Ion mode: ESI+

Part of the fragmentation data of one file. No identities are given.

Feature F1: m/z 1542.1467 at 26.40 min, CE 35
732.5519,454
760.5851,7949
761.5881,1326
774.6010,709
782.5694,10000
783.5723,1967
796.5849,918

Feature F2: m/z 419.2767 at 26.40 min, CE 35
155.0677,600
171.0627,831
184.0731,531
293.1358,10000
294.1392,583
333.1672,1066
375.1988,525
401.3415,1411
419.2774,1678

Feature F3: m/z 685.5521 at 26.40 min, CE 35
317.2080,10000
318.2113,1040
430.0885,412

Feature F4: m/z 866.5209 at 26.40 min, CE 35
478.3287,5005
479.3323,451
526.3289,1979
551.2084,427
562.2812,875
599.5026,1140
610.2812,5078
611.2843,454
761.4421,1006
807.5270,658
820.5158,10000
821.5190,1531

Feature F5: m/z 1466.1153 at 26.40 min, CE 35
706.5377,8086
707.5414,6846
708.5452,676
720.5526,941
721.5576,844
732.5550,596
733.5590,592
734.5649,579
760.5852,9248
761.5886,10000
762.5921,1685
774.6009,1041
775.6040,1097
944.6549,733

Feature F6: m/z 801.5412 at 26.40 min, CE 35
478.3279,10000
479.3312,2495
502.2937,587
526.3280,8613
527.3313,2568
545.3014,795
599.5024,1621
600.5061,615
649.4217,1320
649.9239,970
673.4218,5474
673.9234,4583
674.4250,1854
801.5372,699

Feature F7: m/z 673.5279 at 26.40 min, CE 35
335.2186,2469
349.1981,1012
375.2500,1483
389.2292,823
489.3542,403
490.3576,1300
613.3478,2194
614.3504,10000
615.3593,406
654.6164,436
655.5182,4538
656.5218,1289

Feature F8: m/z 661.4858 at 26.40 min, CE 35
235.1325,59
247.2055,111
283.2629,91
291.2317,483
309.1907,60
317.2475,58
335.2578,232
491.2846,154
509.3598,66
529.3727,57
535.3105,212
573.3989,99
617.4252,801
661.4851,10000

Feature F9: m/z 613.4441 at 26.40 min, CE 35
221.1148,1177
333.2035,637
335.2192,1698
489.3550,10000
490.3579,1952
553.3634,554
554.3674,456
555.3051,1094
582.5223,1084
583.5256,501
595.4322,2354
595.4755,424
613.4431,2261

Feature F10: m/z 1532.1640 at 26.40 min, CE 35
760.5854,9932
761.5883,1509
772.5858,10000
773.5888,1113
774.5997,1066
782.5688,2800
783.5718,889
786.6008,1124
943.6519,598
955.6491,432
1473.0885,591
1532.1702,617

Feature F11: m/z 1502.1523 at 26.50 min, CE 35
720.5906,4800
721.5946,4172
732.5545,724
742.5756,5767
743.5784,5361
744.5899,2573
760.5851,10000
761.5888,6631
774.6005,1320
775.6038,647
782.5691,4668
783.5726,4285
784.5791,859
1444.0840,923

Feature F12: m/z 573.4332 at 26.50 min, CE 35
247.2054,107
291.2317,574
292.2348,81
317.2474,159
335.2577,239
359.2061,100
403.2325,300
447.2584,547
448.2620,121
485.3465,95
529.3729,974
555.2926,98
555.4386,118
573.4332,10000

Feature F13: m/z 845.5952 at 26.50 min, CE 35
478.3280,75
588.2957,71
645.4177,225
798.5315,80
799.5352,170
845.5955,10000

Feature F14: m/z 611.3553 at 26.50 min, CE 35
262.2511,2425
283.2611,993
285.0080,1820
286.0081,1052
311.2929,1759
355.0684,8878
356.0689,10000
357.0659,4218
470.2434,1404
485.3462,7544
510.2744,2141
551.2075,1881
552.2109,2248
593.4642,1604

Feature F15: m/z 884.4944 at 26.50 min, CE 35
285.9981,1670
478.3284,9058
479.3318,1124
523.1745,1821
526.3284,10000
527.3320,1665
534.2481,1885
552.2590,969
582.2480,2844
657.4377,1711
781.4299,1021
838.4880,7393
839.4897,1918
840.5034,2300

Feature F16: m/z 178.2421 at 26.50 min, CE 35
136.0870,1178
137.0822,10000
137.1072,490
137.9641,858
138.1026,502
151.0978,517
155.9747,801
161.0823,905
161.1325,677
162.1025,444

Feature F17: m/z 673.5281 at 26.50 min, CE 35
490.3578,732
529.3747,668
530.3771,503
577.3792,404
596.4429,488
613.3464,1060
614.3505,5171
615.3613,732
655.5176,10000
656.5208,3083

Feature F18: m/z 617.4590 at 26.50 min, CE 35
247.2054,81
277.2160,89
291.2316,381
335.2201,97
335.2574,200
337.2347,192
375.2500,57
447.2581,160
491.2846,254
529.3728,82
573.3992,595
598.5910,63
599.5083,110
617.4593,10000

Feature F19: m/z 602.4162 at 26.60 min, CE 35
245.2264,532
263.2369,1528
265.2526,1992
289.2526,754
313.2736,573
317.2473,906
319.2632,1624
345.2786,1862
346.2820,683
527.4823,646
543.2730,806
543.3423,10000
544.3456,1583
584.5764,1630

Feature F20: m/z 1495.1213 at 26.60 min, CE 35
703.5749,4524
704.5782,884
725.5580,468
792.5536,10000
793.5566,1725
806.5701,829
975.6197,7158
976.6232,2578
1428.1243,2302

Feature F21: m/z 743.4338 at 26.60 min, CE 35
311.2943,3261
312.2977,724
551.3567,210
601.5104,214
617.4253,1718
642.3535,618
657.3252,512
725.5390,671
726.5442,408
743.4252,10000

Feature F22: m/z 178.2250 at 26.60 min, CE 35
137.0820,10000
137.9640,2314
138.0660,437
150.0912,465
155.9746,4565
161.0821,415
161.1323,718

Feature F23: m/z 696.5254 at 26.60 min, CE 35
227.1993,10000
228.2025,770
572.5367,536
573.4858,426

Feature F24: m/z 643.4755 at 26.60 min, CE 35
459.2795,316
485.3471,88
499.3615,68
625.5068,72
643.4747,10000

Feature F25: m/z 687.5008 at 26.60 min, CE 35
335.2190,227
375.2495,97
503.3056,287
529.3736,107
543.3886,91
627.4938,56
669.5336,54
687.5009,10000

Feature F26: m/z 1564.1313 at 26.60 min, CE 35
782.5696,10000
783.5733,1732
796.5841,1193
965.6339,406

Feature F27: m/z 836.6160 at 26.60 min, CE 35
506.3600,7451
507.3637,2788
526.3290,7979
527.3324,3469
528.3378,1005
627.5340,1812
628.5380,907
696.9271,958
697.4259,1107
779.6123,10000
780.6209,4375
781.5133,5200
810.6007,2927
811.6025,1360

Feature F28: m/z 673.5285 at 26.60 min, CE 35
387.2893,1448
403.2332,606
459.2801,800
529.3746,3162
530.3770,2712
549.3528,2355
550.3592,716
613.3486,955
613.4399,1680
614.3537,4548
614.4442,870
615.3251,652
655.5178,10000
656.5213,3425

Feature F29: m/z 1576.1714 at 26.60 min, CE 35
768.5903,639
782.5696,9033
783.5728,3401
784.5767,1342
794.6072,10000
795.6102,1539
796.5842,1145
804.5523,554
810.5999,610
811.6057,433
816.5892,482
965.6346,638
1517.0905,566
1576.1627,465

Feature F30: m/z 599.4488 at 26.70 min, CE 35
313.2735,1030
314.2769,130
415.2534,532
583.4417,104
599.4488,10000
